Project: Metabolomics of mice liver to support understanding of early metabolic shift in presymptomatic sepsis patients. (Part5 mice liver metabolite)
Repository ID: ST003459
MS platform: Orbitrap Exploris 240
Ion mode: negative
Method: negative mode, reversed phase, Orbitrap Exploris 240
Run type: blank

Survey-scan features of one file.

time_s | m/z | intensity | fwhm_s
653 | 246.908 | 3.7e4 | 7
653 | 156.895 | 3.6e4 | 37
653 | 101.981 | 3.6e4 | 14
653 | 114.949 | 3.3e4 | 4
653 | 191.946 | 3.0e4 | 14
653 | 330.899 | 3.0e4 | 13
654 | 672.780 | 4.2e4 | 30
654 | 131.935 | 2.5e4 | 8
654 | 450.842 | 2.5e4 | 3
655 | 349.903 | 4.9e4 | 28
655 | 306.859 | 3.5e4 | 20
655 | 667.704 | 2.8e4 | 12
655 | 404.954 | 2.4e4 | 5
655 | 402.851 | 2.4e4 | 7
655 | 102.934 | 8.9e4 | 7
655 | 452.923 | 3.8e4 | 10
655 | 426.829 | 3.5e4 | 4
655 | 256.921 | 3.2e4 | 5
655 | 535.807 | 3.0e4 | 9
655 | 146.943 | 2.4e4 | 10
656 | 601.363 | 3.4e4 | 3
656 | 403.850 | 2.7e4 | 7
656 | 330.827 | 2.5e4 | 10
657 | 260.902 | 3.2e4 | 4
657 | 171.947 | 3.3e4 | 8
658 | 219.845 | 5.6e4 | 66
658 | 218.952 | 3.9e4 | 35
658 | 189.940 | 3.7e4 | 62
658 | 192.890 | 3.1e4 | 7
658 | 557.814 | 2.8e4 | 7
659 | 204.018 | 4.9e4 | 104
659 | 462.876 | 4.7e4 | 3
659 | 778.711 | 3.8e4 | 22
659 | 598.779 | 3.5e4 | 8
659 | 224.909 | 3.4e4 | 8
659 | 407.879 | 3.4e4 | 17
659 | 157.863 | 3.3e4 | 10
659 | 328.891 | 2.9e4 | 14
659 | 221.842 | 2.7e4 | 18
659 | 261.881 | 2.6e4 | 5
660 | 594.838 | 3.7e4 | 10
660 | 557.870 | 3.5e4 | 6
660 | 180.919 | 3.0e4 | 13
661 | 147.939 | 4.2e4 | 96
661 | 147.942 | 3.7e4 | 20
661 | 204.974 | 3.6e4 | 7
661 | 372.901 | 3.3e4 | 7
661 | 466.797 | 2.5e4 | 5
661 | 260.981 | 2.4e4 | 3
661 | 617.768 | 3.7e4 | 9
661 | 367.877 | 3.1e4 | 7
661 | 340.203 | 3.1e4 | 3
662 | 188.888 | 4.4e4 | 50
662 | 233.890 | 4.2e4 | 39
662 | 468.816 | 3.3e4 | 22
662 | 306.908 | 3.3e4 | 41
663 | 412.192 | 1.1e5 | 6
663 | 183.856 | 9.4e4 | 5
663 | 517.778 | 7.3e4 | 4
663 | 615.713 | 6.9e4 | 3
663 | 390.872 | 4.5e4 | 79
663 | 678.796 | 4.5e4 | 5
663 | 271.228 | 4.5e4 | 6
663 | 176.949 | 4.3e4 | 35
663 | 665.777 | 3.9e4 | 3
663 | 342.825 | 3.8e4 | 4
663 | 451.808 | 3.4e4 | 25
663 | 306.924 | 2.8e4 | 9
663 | 209.929 | 2.6e4 | 16
663 | 350.858 | 1.2e5 | 3
663 | 511.830 | 1.1e5 | 5
663 | 583.811 | 1.1e5 | 5
663 | 511.793 | 1.1e5 | 6
663 | 104.929 | 1.0e5 | 5
663 | 194.924 | 9.6e4 | 6
663 | 127.942 | 9.5e4 | 5
663 | 175.962 | 9.0e4 | 5
663 | 83.931 | 8.7e4 | 5
663 | 147.947 | 8.1e4 | 7
663 | 174.926 | 7.9e4 | 6
663 | 474.193 | 7.8e4 | 8
663 | 262.858 | 7.5e4 | 3
663 | 241.914 | 7.3e4 | 6
663 | 86.947 | 7.3e4 | 7
663 | 202.929 | 7.1e4 | 4
663 | 158.939 | 7.1e4 | 5
663 | 223.951 | 7.0e4 | 11
663 | 369.877 | 6.8e4 | 6
663 | 496.790 | 6.6e4 | 7
663 | 114.949 | 6.2e4 | 8
663 | 561.865 | 6.1e4 | 3
663 | 201.867 | 5.7e4 | 3
663 | 349.867 | 5.6e4 | 68
663 | 148.939 | 4.8e4 | 3
663 | 418.846 | 4.5e4 | 4
663 | 519.778 | 4.2e4 | 28
663 | 259.872 | 4.1e4 | 5
663 | 463.890 | 3.1e4 | 5
664 | 309.856 | 8.2e4 | 5
664 | 203.074 | 5.5e4 | 12
664 | 124.891 | 5.1e4 | 143
664 | 344.851 | 4.9e4 | 3
664 | 147.935 | 4.9e4 | 55
664 | 432.182 | 4.2e4 | 5
664 | 89.941 | 4.0e4 | 68
664 | 165.894 | 3.9e4 | 9
664 | 482.811 | 3.6e4 | 12
664 | 190.924 | 3.0e4 | 6
664 | 481.793 | 2.9e4 | 5
664 | 493.819 | 2.5e4 | 6
665 | 346.864 | 4.7e4 | 110
665 | 302.874 | 4.1e4 | 30
665 | 365.884 | 3.5e4 | 24
665 | 483.792 | 3.5e4 | 20
665 | 256.921 | 3.2e4 | 6
665 | 237.959 | 2.8e4 | 9
666 | 178.961 | 4.7e4 | 8
667 | 407.879 | 3.8e4 | 7
667 | 417.849 | 3.3e4 | 18
667 | 437.814 | 3.1e4 | 13
667 | 266.896 | 3.1e4 | 3
667 | 134.988 | 3.0e4 | 12
667 | 672.780 | 4.0e4 | 22
667 | 256.868 | 3.6e4 | 15
667 | 191.946 | 3.2e4 | 8
667 | 402.851 | 2.5e4 | 9
668 | 654.806 | 4.7e4 | 101
668 | 673.742 | 4.7e4 | 82
668 | 257.920 | 4.5e4 | 55
668 | 357.922 | 4.5e4 | 30
668 | 557.871 | 3.9e4 | 5
668 | 348.839 | 3.6e4 | 34
668 | 218.868 | 2.9e4 | 19
668 | 166.994 | 4.1e4 | 14
668 | 228.897 | 3.9e4 | 57
668 | 654.721 | 3.4e4 | 6
668 | 224.909 | 3.3e4 | 6
668 | 579.814 | 3.2e4 | 11
668 | 292.883 | 3.0e4 | 15
668 | 178.904 | 2.8e4 | 14
668 | 187.873 | 2.7e4 | 11
668 | 585.820 | 2.5e4 | 7
669 | 216.870 | 4.1e4 | 28
669 | 206.855 | 3.9e4 | 29
669 | 518.831 | 3.4e4 | 22
669 | 101.981 | 3.1e4 | 7
669 | 290.890 | 3.0e4 | 7
669 | 89.005 | 2.8e4 | 9
670 | 251.915 | 3.4e4 | 53
670 | 611.718 | 3.1e4 | 7
670 | 128.871 | 3.0e4 | 3
670 | 355.849 | 2.9e4 | 5
670 | 690.749 | 2.7e4 | 13
671 | 507.876 | 3.7e4 | 39
671 | 172.894 | 3.6e4 | 9
671 | 778.711 | 3.4e4 | 18
671 | 617.767 | 3.2e4 | 8
671 | 117.000 | 3.1e4 | 15
672 | 393.894 | 4.2e4 | 51
672 | 372.901 | 3.4e4 | 4
672 | 214.880 | 3.3e4 | 7
672 | 187.889 | 4.0e4 | 46
672 | 173.876 | 3.2e4 | 14
673 | 343.893 | 4.0e4 | 7
673 | 320.834 | 4.0e4 | 35
673 | 538.826 | 3.0e4 | 4
673 | 204.897 | 2.6e4 | 9
673 | 187.097 | 2.4e4 | 9
674 | 204.974 | 3.1e4 | 11
674 | 492.795 | 2.7e4 | 4
674 | 474.781 | 4.2e4 | 150
674 | 155.897 | 4.1e4 | 83
674 | 455.787 | 3.6e4 | 12
674 | 598.855 | 3.6e4 | 26
674 | 138.899 | 2.8e4 | 9
674 | 208.977 | 2.7e4 | 10
674 | 186.114 | 2.4e4 | 3
675 | 248.922 | 3.7e4 | 25
676 | 156.895 | 3.7e4 | 11
676 | 454.135 | 2.8e4 | 13
676 | 748.723 | 2.6e4 | 10
676 | 259.872 | 4.9e4 | 7
676 | 266.896 | 4.2e4 | 23
676 | 114.949 | 3.6e4 | 9
676 | 522.776 | 2.9e4 | 8
676 | 328.891 | 2.8e4 | 3
677 | 402.867 | 5.4e4 | 101
677 | 517.779 | 4.0e4 | 16
677 | 305.870 | 3.7e4 | 77
677 | 350.858 | 3.4e4 | 5
677 | 616.768 | 2.4e4 | 6
678 | 657.717 | 3.4e4 | 11
678 | 181.908 | 3.2e4 | 9
678 | 221.843 | 2.9e4 | 15
678 | 237.959 | 2.9e4 | 9
678 | 342.825 | 2.7e4 | 5
678 | 134.988 | 2.5e4 | 3
678 | 432.182 | 2.5e4 | 8
678 | 321.872 | 3.6e4 | 20
678 | 84.991 | 2.5e4 | 3
679 | 327.906 | 4.1e4 | 14
679 | 190.923 | 3.1e4 | 5
680 | 541.824 | 4.4e4 | 16
680 | 426.829 | 4.1e4 | 31
680 | 238.858 | 3.8e4 | 64
680 | 464.164 | 3.6e4 | 25
680 | 582.881 | 3.3e4 | 7
680 | 539.825 | 2.4e4 | 8
680 | 556.720 | 3.5e4 | 33
680 | 119.033 | 3.3e4 | 11
680 | 214.880 | 2.7e4 | 11
681 | 235.827 | 4.5e4 | 21
681 | 128.871 | 4.2e4 | 8
681 | 210.916 | 2.9e4 | 7
682 | 288.936 | 4.2e4 | 20
682 | 214.926 | 3.9e4 | 7
682 | 264.889 | 2.8e4 | 13
682 | 744.784 | 3.5e4 | 5
682 | 174.952 | 3.4e4 | 123
682 | 186.853 | 2.9e4 | 8
682 | 336.846 | 2.8e4 | 11
683 | 170.833 | 4.0e4 | 5
683 | 276.896 | 3.7e4 | 49
683 | 154.974 | 3.3e4 | 8
683 | 594.838 | 3.2e4 | 26
683 | 538.801 | 3.2e4 | 8
684 | 209.919 | 4.2e4 | 9
684 | 314.848 | 4.1e4 | 12
684 | 482.811 | 3.5e4 | 15
684 | 236.879 | 3.1e4 | 8
684 | 588.819 | 2.6e4 | 6
684 | 320.833 | 2.5e4 | 5
684 | 340.203 | 4.0e4 | 30
684 | 199.887 | 3.3e4 | 6
684 | 343.893 | 2.7e4 | 7
684 | 790.694 | 2.6e4 | 7
684 | 229.862 | 2.5e4 | 7
685 | 204.974 | 3.7e4 | 16
685 | 195.855 | 3.3e4 | 12
686 | 146.884 | 4.4e4 | 112
686 | 187.889 | 4.0e4 | 40
686 | 172.894 | 3.7e4 | 15
686 | 414.851 | 3.5e4 | 18
686 | 127.942 | 3.3e4 | 9
686 | 344.864 | 2.4e4 | 3
686 | 259.872 | 4.5e4 | 4
686 | 357.922 | 4.1e4 | 12
686 | 165.894 | 3.9e4 | 22
686 | 372.901 | 3.7e4 | 20
686 | 157.863 | 3.6e4 | 30
686 | 86.947 | 3.6e4 | 9
686 | 452.923 | 3.4e4 | 21
686 | 202.929 | 3.3e4 | 32
686 | 292.883 | 3.2e4 | 14
686 | 117.000 | 3.1e4 | 5
686 | 678.796 | 3.0e4 | 11
686 | 535.807 | 3.0e4 | 3
686 | 135.895 | 2.9e4 | 12
686 | 557.813 | 2.9e4 | 5
686 | 488.779 | 2.5e4 | 5
687 | 380.922 | 5.4e4 | 26
687 | 557.871 | 5.1e4 | 18
687 | 526.809 | 3.3e4 | 11
687 | 463.890 | 3.2e4 | 12
687 | 437.814 | 3.1e4 | 13
688 | 136.906 | 4.1e4 | 248
688 | 201.867 | 3.6e4 | 7
688 | 522.777 | 3.0e4 | 6
688 | 119.033 | 3.0e4 | 5
688 | 679.705 | 3.0e4 | 20
688 | 147.942 | 3.0e4 | 9
688 | 394.818 | 2.7e4 | 3
688 | 553.876 | 3.9e4 | 17
688 | 244.884 | 3.3e4 | 20
688 | 402.851 | 3.1e4 | 6
688 | 262.858 | 3.1e4 | 7
688 | 481.793 | 2.9e4 | 5
688 | 191.946 | 2.9e4 | 16
689 | 248.922 | 3.5e4 | 20
689 | 455.787 | 3.1e4 | 7
689 | 328.891 | 2.8e4 | 10
689 | 355.849 | 2.8e4 | 13
689 | 256.921 | 2.7e4 | 7
690 | 219.951 | 1.2e5 | 22
690 | 619.767 | 4.6e4 | 90
690 | 519.778 | 4.1e4 | 34
690 | 538.802 | 3.0e4 | 6
690 | 212.921 | 5.3e4 | 55
690 | 325.907 | 3.9e4 | 27
690 | 403.849 | 2.7e4 | 4
691 | 337.876 | 3.1e4 | 9
691 | 186.113 | 2.9e4 | 10
691 | 130.984 | 2.9e4 | 7
691 | 126.905 | 2.6e4 | 14
691 | 123.911 | 2.6e4 | 7
692 | 224.909 | 4.0e4 | 5
692 | 190.923 | 2.9e4 | 4
692 | 261.881 | 2.7e4 | 13
692 | 349.866 | 4.9e4 | 4
692 | 141.936 | 4.3e4 | 77
692 | 210.916 | 3.6e4 | 6
692 | 142.929 | 3.6e4 | 5
692 | 611.718 | 3.3e4 | 11
692 | 756.741 | 3.2e4 | 10
693 | 342.854 | 4.3e4 | 59
693 | 579.813 | 3.7e4 | 16
694 | 191.932 | 4.9e4 | 31
694 | 404.954 | 2.9e4 | 5
694 | 538.826 | 2.9e4 | 4
694 | 261.901 | 2.9e4 | 9
694 | 398.887 | 2.4e4 | 5
694 | 102.934 | 9.0e4 | 15
694 | 462.878 | 6.0e4 | 5
694 | 271.228 | 3.9e4 | 5
694 | 187.098 | 3.2e4 | 11
694 | 230.905 | 3.1e4 | 6
695 | 89.941 | 3.9e4 | 29
695 | 350.858 | 3.2e4 | 16
695 | 290.937 | 2.6e4 | 6
695 | 158.893 | 2.6e4 | 11
695 | 290.890 | 2.5e4 | 3
695 | 748.724 | 3.9e4 | 4
695 | 259.872 | 3.1e4 | 5
695 | 201.866 | 3.0e4 | 4
695 | 418.846 | 2.8e4 | 13
695 | 319.890 | 2.6e4 | 7
695 | 509.797 | 2.5e4 | 4
695 | 328.891 | 2.5e4 | 5
695 | 539.825 | 2.4e4 | 10
696 | 212.911 | 1.0e5 | 5
696 | 171.947 | 4.7e4 | 34
696 | 344.864 | 4.0e4 | 7
696 | 550.799 | 3.9e4 | 5
696 | 312.837 | 3.5e4 | 7
696 | 594.838 | 3.0e4 | 4
696 | 306.925 | 2.7e4 | 5
696 | 657.717 | 2.7e4 | 13
697 | 349.867 | 6.1e4 | 3
697 | 162.934 | 3.8e4 | 18
697 | 766.695 | 3.8e4 | 12
697 | 178.961 | 2.8e4 | 8
697 | 212.921 | 5.8e4 | 12
697 | 464.803 | 4.8e4 | 69
697 | 390.873 | 4.7e4 | 35
697 | 204.018 | 4.7e4 | 93
697 | 246.908 | 3.9e4 | 10
697 | 451.808 | 3.7e4 | 20
697 | 468.816 | 3.5e4 | 37
697 | 321.872 | 3.2e4 | 14
698 | 308.864 | 4.3e4 | 29
698 | 250.884 | 4.1e4 | 36
698 | 488.779 | 3.4e4 | 8
698 | 235.827 | 2.5e4 | 9
699 | 189.940 | 3.6e4 | 18
699 | 426.829 | 3.4e4 | 14
699 | 330.899 | 3.2e4 | 29
699 | 483.792 | 3.0e4 | 13
699 | 264.889 | 2.8e4 | 11
699 | 266.896 | 4.2e4 | 23
699 | 641.777 | 3.6e4 | 7
699 | 778.711 | 3.6e4 | 17
699 | 591.762 | 3.3e4 | 18
699 | 244.884 | 3.3e4 | 6
699 | 318.891 | 3.0e4 | 10
699 | 340.203 | 2.9e4 | 5
699 | 678.797 | 2.7e4 | 9
699 | 180.919 | 2.4e4 | 8
700 | 159.887 | 4.7e4 | 95
700 | 284.878 | 3.1e4 | 16
700 | 131.944 | 3.1e4 | 19
700 | 178.949 | 2.6e4 | 7
701 | 224.909 | 3.9e4 | 16
701 | 398.887 | 2.5e4 | 8
701 | 339.233 | 4.6e4 | 5
701 | 535.807 | 3.9e4 | 5
701 | 654.719 | 3.1e4 | 9
701 | 187.097 | 2.9e4 | 6
701 | 218.868 | 2.6e4 | 7
702 | 219.951 | 1.1e5 | 9
702 | 214.926 | 2.9e4 | 18
703 | 191.946 | 3.7e4 | 13
703 | 204.974 | 2.9e4 | 14
703 | 130.940 | 2.7e4 | 22
703 | 557.814 | 2.7e4 | 7
703 | 494.815 | 2.3e4 | 9
703 | 624.707 | 3.5e4 | 5
703 | 159.860 | 2.5e4 | 7
704 | 411.881 | 5.9e4 | 44
704 | 522.775 | 3.2e4 | 7
705 | 670.030 | 6.8e4 | 4
705 | 669.749 | 3.8e4 | 70
705 | 261.900 | 3.3e4 | 5
705 | 538.801 | 4.1e4 | 5
705 | 466.795 | 3.3e4 | 5
705 | 525.772 | 3.1e4 | 5
705 | 206.855 | 3.0e4 | 10
705 | 860.678 | 2.6e4 | 6
705 | 748.725 | 2.4e4 | 4
705 | 520.910 | 2.4e4 | 5
705 | 306.908 | 2.3e4 | 6
